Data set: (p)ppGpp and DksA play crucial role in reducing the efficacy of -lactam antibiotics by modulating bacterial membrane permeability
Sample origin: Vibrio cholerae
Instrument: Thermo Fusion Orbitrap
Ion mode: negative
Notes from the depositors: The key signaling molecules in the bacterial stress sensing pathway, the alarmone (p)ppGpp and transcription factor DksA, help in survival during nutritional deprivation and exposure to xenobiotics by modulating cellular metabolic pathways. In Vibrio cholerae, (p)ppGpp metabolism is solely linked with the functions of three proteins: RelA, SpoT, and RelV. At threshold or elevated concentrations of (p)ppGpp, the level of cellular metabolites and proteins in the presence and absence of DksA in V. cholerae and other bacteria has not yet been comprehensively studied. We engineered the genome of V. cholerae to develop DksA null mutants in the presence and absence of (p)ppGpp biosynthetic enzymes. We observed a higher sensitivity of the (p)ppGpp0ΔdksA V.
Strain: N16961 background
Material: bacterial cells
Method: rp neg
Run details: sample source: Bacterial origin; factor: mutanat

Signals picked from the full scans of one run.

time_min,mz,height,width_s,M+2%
4.92,220.147,3.1e3,23,-
4.95,90.995,1.1e4,28,-
4.95,361.872,4.0e3,43,-
4.98,123.009,7.9e3,168,-
4.98,107.994,4.1e3,18,-
4.98,456.879,3.2e3,18,-
5.01,91.014,1.7e4,32,-
5.01,136.863,7.8e3,39,-
5.01,91.235,5.5e3,18,-
5.01,155.071,5.2e3,122,-
5.01,94.925,4.7e3,46,-
5.01,155.035,4.2e3,16,-
5.01,511.793,3.9e3,21,-
5.01,393.850,3.2e3,14,-
5.01,240.903,3.2e3,27,-
5.01,177.040,3.0e3,12,-
5.04,662.158,1.9e4,5,-
5.04,224.909,5.4e3,89,-
5.04,214.953,4.7e3,25,-
5.04,403.879,4.2e3,53,-
5.04,249.964,4.1e3,7,-
5.04,248.887,4.1e3,14,-
5.07,320.887,5.3e3,199,-
5.07,115.015,4.5e3,74,-
5.07,285.001,4.2e3,21,-
5.07,456.861,4.1e3,16,-
5.07,135.031,4.0e3,53,-
5.07,528.844,3.8e3,18,-
5.07,174.828,3.3e3,14,-
5.07,235.909,3.1e3,9,-
5.07,508.877,2.8e3,12,-
5.10,454.032,2.0e4,7,-
5.10,214.072,9.3e3,9,-
5.10,193.952,4.3e3,35,-
5.10,123.946,4.0e3,12,-
5.10,146.988,4.0e3,60,-
5.10,344.912,3.7e3,12,-
5.10,182.955,3.2e3,12,-
5.13,176.039,2.7e4,7,-
5.13,323.089,9.3e3,9,-
5.13,302.991,4.9e3,46,-
5.13,334.997,4.1e3,23,-
5.13,243.947,3.9e3,7,-
5.16,100.933,3.3e4,128,-
5.16,409.073,3.0e4,7,-
5.16,90.993,1.6e4,11,-
5.16,233.861,3.1e3,16,-
5.16,271.930,2.8e3,16,-
5.18,227.140,1.4e4,7,-
5.18,179.981,4.7e3,25,-
5.18,270.971,4.0e3,23,-
5.18,189.871,3.7e3,9,-
5.18,169.051,3.4e3,25,-
5.18,151.040,3.2e3,25,-
5.21,148.919,7.7e3,96,-
5.21,330.899,4.3e3,37,-
5.21,187.934,4.2e3,25,-
5.21,158.046,3.4e3,19,-
5.21,91.054,3.2e3,21,-
5.21,367.919,3.2e3,27,-
5.24,430.012,2.4e4,28,-
5.24,211.915,4.7e3,57,-
5.24,237.908,3.7e3,25,-
5.24,127.076,3.2e3,14,-
5.24,199.849,3.0e3,27,-
5.27,96.969,3.3e4,91,-
5.27,750.211,2.1e4,7,-
5.27,861.030,6.8e3,16,-
5.27,91.235,6.1e3,23,-
5.27,511.792,3.9e3,18,-
5.27,125.024,2.8e3,12,-
5.30,192.993,7.6e3,90,-
5.30,114.990,7.1e3,69,-
5.33,507.876,5.1e3,138,-
5.33,215.010,4.9e3,12,-
5.33,147.970,4.5e3,51,-
5.33,324.943,4.2e3,28,-
5.33,365.884,4.2e3,34,-
5.36,134.047,3.2e4,117,-
5.36,196.011,5.6e3,36,-
5.36,158.847,4.7e3,57,-
5.36,162.999,4.6e3,14,-
5.36,245.895,3.9e3,7,-
5.36,408.887,3.8e3,23,-
5.36,267.010,3.5e3,18,-
5.36,480.886,3.2e3,12,-
5.36,281.854,3.2e3,9,-
5.36,139.040,3.1e3,34,-
5.39,90.993,2.0e4,27,-
5.39,112.999,1.8e4,73,-
5.39,425.569,6.8e3,12,-
5.39,365.849,4.3e3,16,-
5.39,146.944,4.2e3,59,-
5.39,599.871,3.6e3,27,-
5.39,317.952,3.3e3,9,-
5.42,90.774,5.5e3,16,-
5.42,150.999,3.8e3,34,-
5.42,475.838,3.7e3,37,-
5.42,111.009,3.5e3,30,-
5.42,456.879,3.4e3,11,-
5.45,227.104,1.6e4,7,-
5.45,91.012,8.6e3,27,-
5.45,91.235,6.2e3,23,-
5.45,162.940,4.9e3,112,-
5.45,248.887,4.4e3,37,-
5.45,222.950,3.9e3,42,-
5.45,235.909,3.9e3,23,-
5.45,565.048,2.7e3,20,-
5.48,174.829,5.2e3,50,-
5.48,367.052,4.7e3,14,-
5.48,201.889,4.6e3,97,-
5.48,90.953,3.4e3,16,-
5.48,198.923,3.3e3,13,-
5.48,213.915,3.0e3,12,-
5.48,303.896,2.8e3,25,-
5.51,90.992,1.5e4,20,-
5.51,208.937,1.1e4,62,-
5.51,114.019,5.4e3,260,-
5.51,384.042,4.5e3,23,-
5.51,375.844,4.1e3,12,-
5.51,372.902,3.7e3,30,-
5.51,289.934,3.5e3,16,-
5.51,343.867,3.2e3,30,-
5.54,728.153,3.0e4,7,-
5.54,271.166,2.3e4,5,-
5.54,233.861,4.3e3,41,-
5.54,222.949,4.0e3,14,-
5.54,547.857,3.8e3,23,-
5.54,447.919,3.8e3,18,-
5.54,187.061,3.4e3,28,-
5.54,196.944,3.3e3,14,-
5.54,88.012,3.1e3,30,-
5.57,558.556,1.2e4,7,-
5.57,270.971,3.9e3,27,-
5.57,357.873,3.3e3,16,-
5.57,85.029,2.8e3,20,-
5.57,112.971,2.8e3,21,-
5.60,172.830,1.2e4,122,-
5.60,223.963,4.6e3,32,-
5.60,191.014,4.1e3,20,-
5.60,113.000,3.3e3,11,-
5.60,243.947,3.2e3,18,-
5.60,152.035,3.2e3,18,-
5.63,196.005,9.2e3,7,-
5.63,172.007,6.6e3,13,-
5.63,401.852,4.9e3,20,-
5.63,212.995,4.7e3,13,-
5.63,257.955,3.2e3,21,-
5.66,342.088,3.5e4,7,-
5.66,297.016,1.4e4,7,-
5.66,195.041,1.3e4,9,-
5.66,420.842,5.4e3,32,-
5.66,617.224,3.4e3,11,-
5.69,90.773,9.8e3,29,-
5.69,193.952,4.0e3,32,-
5.69,186.929,3.8e3,44,-
5.69,91.054,3.4e3,18,-
5.69,219.863,3.3e3,18,-
5.69,413.881,3.2e3,30,-
5.69,234.912,2.9e3,23,-
5.72,468.897,4.1e3,7,-
5.72,177.040,4.0e3,51,-
5.72,146.983,3.9e3,29,-
5.72,73.029,3.9e3,101,-
5.72,127.002,3.1e3,23,-
5.72,149.003,3.0e3,23,-
5.72,576.864,2.7e3,21,-
5.75,158.082,1.5e4,43,-
5.75,245.895,5.0e3,27,-
5.75,317.952,3.2e3,13,-
5.75,230.900,2.7e3,12,-
5.78,511.853,6.7e3,87,-
5.78,409.508,5.0e3,20,-
5.78,361.872,4.3e3,43,-
5.78,169.087,4.3e3,75,-
5.78,456.862,4.1e3,25,-
5.78,588.656,3.2e3,21,-
5.81,136.863,7.9e3,12,-
5.81,858.054,6.4e3,7,-
5.81,207.976,4.6e3,41,-
5.81,253.827,3.7e3,21,-
5.81,284.925,2.5e3,16,-
5.84,812.048,9.0e3,7,-
5.84,376.904,4.0e3,21,-
5.84,199.887,3.9e3,30,-
5.84,488.829,3.0e3,18,-
5.87,211.915,4.4e3,27,-
5.87,141.868,3.6e3,9,-
5.87,424.818,3.5e3,12,-
5.87,334.997,3.0e3,37,-
5.90,90.995,1.0e4,36,-
5.90,181.977,4.7e3,96,-
5.90,365.889,4.7e3,32,-
5.90,456.879,4.3e3,43,-
5.90,145.942,4.2e3,21,-
5.90,110.976,3.9e3,21,-
5.90,415.535,3.8e3,11,-
5.90,324.943,3.2e3,9,-
5.90,198.923,3.1e3,11,-
5.93,273.034,8.5e3,9,-
5.93,211.918,8.2e3,241,-
5.93,139.040,4.6e3,41,-
5.93,578.869,4.3e3,41,-
5.93,385.874,4.2e3,9,-
5.93,388.874,3.3e3,11,-
5.93,91.055,3.3e3,41,-
5.96,138.056,1.8e4,7,-
5.96,443.866,1.1e4,170,-
5.96,219.952,6.3e3,129,-
5.96,91.235,5.2e3,16,-
5.96,598.854,4.7e3,21,-
5.96,254.990,3.9e3,66,-
5.96,428.872,3.9e3,14,-
5.96,357.873,3.3e3,11,-
5.96,201.113,3.0e3,14,-
5.96,196.944,2.9e3,19,-
5.96,444.891,2.8e3,18,-
5.98,200.998,3.7e3,19,-
5.98,146.046,3.0e3,11,-
5.98,130.957,2.8e3,14,-
6.01,173.118,5.0e3,172,-
6.01,88.012,3.2e3,12,-
6.04,139.076,2.7e4,16,-
6.04,259.130,2.5e4,11,-
6.04,114.990,8.2e3,28,-
6.04,554.891,5.1e3,59,-
6.04,622.120,5.1e3,44,-
6.04,154.933,4.6e3,52,-
6.04,147.970,4.4e3,32,-
6.04,100.004,4.2e3,43,-
6.04,435.906,3.4e3,12,-
6.04,140.035,3.0e3,14,-
6.04,365.849,3.0e3,21,-
6.04,452.850,2.9e3,18,-
6.07,806.132,1.6e4,5,-
6.07,298.888,6.2e3,43,-
6.07,136.863,6.1e3,14,-
6.07,184.950,3.0e3,21,-
6.10,144.943,3.5e3,44,-
6.10,151.040,3.5e3,21,-
6.10,127.001,3.5e3,23,-
6.10,572.852,3.4e3,18,-
6.10,254.927,3.0e3,23,-
6.13,112.999,1.4e4,35,-
6.13,171.103,6.0e3,172,-
6.13,387.876,4.4e3,9,-
6.16,197.043,1.3e4,9,-
6.16,136.863,7.8e3,37,-
6.16,271.835,4.6e3,43,-
6.19,91.235,6.3e3,43,-
6.19,279.867,4.0e3,19,-
6.19,615.845,3.9e3,18,-
6.19,150.999,3.8e3,43,-
6.19,292.987,3.3e3,30,-
6.22,91.014,1.9e4,41,-
6.22,224.999,4.0e3,73,-
6.22,169.834,4.0e3,25,-
6.22,457.880,3.2e3,14,-
6.22,207.976,3.0e3,11,-
6.22,640.840,2.6e3,14,-
6.25,598.161,3.2e4,9,-
6.25,201.077,5.3e3,25,-
6.25,365.884,5.0e3,19,-
6.25,307.896,4.9e3,158,-
6.25,281.854,4.1e3,30,-
6.25,102.933,3.4e3,23,-
6.25,124.040,3.2e3,21,-
6.25,146.944,3.1e3,23,-
6.28,114.990,8.5e3,12,-
6.28,528.843,5.1e3,44,-
6.28,241.899,4.0e3,21,-
6.28,302.991,3.9e3,44,-
6.28,143.108,3.8e3,28,-
6.28,377.006,3.2e3,19,-
6.31,134.047,3.0e4,30,-
6.31,172.098,6.3e3,14,-
6.31,229.937,5.2e3,69,-
6.31,508.877,4.7e3,64,-
6.31,174.828,4.5e3,25,-
6.31,521.855,4.4e3,9,-
6.31,201.113,3.8e3,12,-
6.31,435.906,3.3e3,23,-
6.31,148.939,2.9e3,18,-
6.34,177.957,1.5e4,216,-
6.34,226.909,6.8e3,60,-
6.34,262.912,4.2e3,44,-
6.34,320.904,4.1e3,51,-
6.37,547.857,4.9e3,80,-
6.37,217.952,3.9e3,25,-
6.37,193.952,3.6e3,19,-
6.40,238.937,6.3e3,252,-
6.40,146.046,3.2e3,19,-
6.40,187.061,2.6e3,11,-
6.43,455.864,3.5e3,18,-
6.43,334.997,3.2e3,11,-
6.43,673.876,3.1e3,14,-
6.46,225.927,8.8e3,227,-
6.46,149.024,5.2e3,99,-
6.46,195.968,4.3e3,51,-
6.46,413.882,3.7e3,12,-
6.46,424.912,3.5e3,11,-
6.46,181.072,3.0e3,25,-
6.49,415.535,3.1e4,7,-
6.49,850.088,2.5e4,9,-
6.49,191.855,4.3e3,51,-
6.49,248.887,3.9e3,28,-
6.49,548.874,3.8e3,12,-
6.49,269.845,3.5e3,14,-
6.52,102.019,2.2e4,34,-
6.52,230.956,2.2e4,199,-
6.52,91.011,1.2e4,103,-
6.52,113.061,7.1e3,96,-
6.55,114.990,8.6e3,12,-
6.55,174.829,5.2e3,25,-
6.55,306.924,4.2e3,138,-
6.55,159.982,3.3e3,14,-
6.55,566.904,3.1e3,14,-
6.58,511.793,3.3e3,30,-
6.58,111.009,3.2e3,21,-
6.58,88.012,3.1e3,16,-
6.58,142.992,3.1e3,16,-
6.58,320.865,3.0e3,16,-
6.61,134.047,3.0e4,35,-
6.61,523.085,2.4e4,5,-
6.61,152.978,1.8e4,202,-
6.61,153.019,1.0e4,7,-
6.61,687.724,1.0e4,9,-
6.61,126.979,4.5e3,58,-
6.61,420.841,4.5e3,27,-
6.61,262.912,4.2e3,16,-
6.61,257.006,4.2e3,14,-
6.61,535.586,3.6e3,19,-
6.61,622.878,3.5e3,14,-
6.63,163.040,2.0e4,16,-
6.63,90.993,1.5e4,9,-
6.63,269.212,5.0e3,55,-
6.63,233.861,4.6e3,66,-
6.63,438.584,4.2e3,18,-
6.63,267.010,3.7e3,12,-
6.66,133.014,4.1e3,19,-
6.66,345.894,4.0e3,23,-
6.66,141.019,2.6e3,14,-
6.69,433.837,4.8e3,11,-
6.69,200.998,4.5e3,27,-
6.69,289.934,4.3e3,44,-
6.69,222.950,4.2e3,28,-
6.69,216.877,4.2e3,19,-
6.69,456.862,4.2e3,48,-
6.69,330.899,4.0e3,18,-
6.69,270.971,3.4e3,39,-
6.69,615.844,3.2e3,21,-
6.69,182.900,3.0e3,21,-
6.72,243.172,1.8e4,7,-
6.72,114.990,7.0e3,7,-
6.72,392.868,6.7e3,67,-
6.72,201.889,5.6e3,64,-
6.72,146.983,4.4e3,9,-
6.72,88.988,4.0e3,96,-
6.72,524.849,3.5e3,30,-
6.72,201.113,3.5e3,28,-
6.72,385.939,3.3e3,12,-
6.75,141.056,2.4e4,25,-
6.75,365.888,5.0e3,23,-
6.75,388.874,4.2e3,16,-
6.75,456.879,4.1e3,23,-
6.75,100.004,3.8e3,35,-
6.75,644.851,3.8e3,14,-
6.75,616.861,3.6e3,11,-
6.75,449.856,2.8e3,18,-
6.78,203.886,3.9e3,46,-
6.81,90.773,7.2e3,60,-
6.81,91.235,6.7e3,27,-
6.81,223.840,4.1e3,12,-
6.84,234.912,4.8e3,41,-
6.84,213.077,4.0e3,19,-
6.84,475.838,3.9e3,12,-
6.84,299.924,3.0e3,11,-
6.84,334.942,2.5e3,14,-
6.87,460.856,6.0e3,236,-
6.87,667.859,4.4e3,27,-
6.87,303.896,4.3e3,16,-
6.87,387.877,4.1e3,25,-
6.87,413.882,3.8e3,11,-
6.87,239.988,3.8e3,19,-
6.87,218.963,3.2e3,16,-
6.90,128.959,3.1e4,383,-
6.90,157.051,1.2e4,344,-
6.90,174.829,5.2e3,25,-
6.90,438.874,4.5e3,106,-
6.90,444.891,4.3e3,23,-
6.90,464.879,3.3e3,41,-
6.90,357.890,2.9e3,25,-
6.93,169.087,4.9e3,117,-
6.93,115.015,3.8e3,19,-
6.96,146.923,1.5e4,181,-
6.96,154.014,1.4e4,27,-
6.96,114.990,9.3e3,21,-
6.96,544.862,4.4e3,16,-
6.96,90.953,3.7e3,30,-
6.96,198.936,3.6e3,19,-
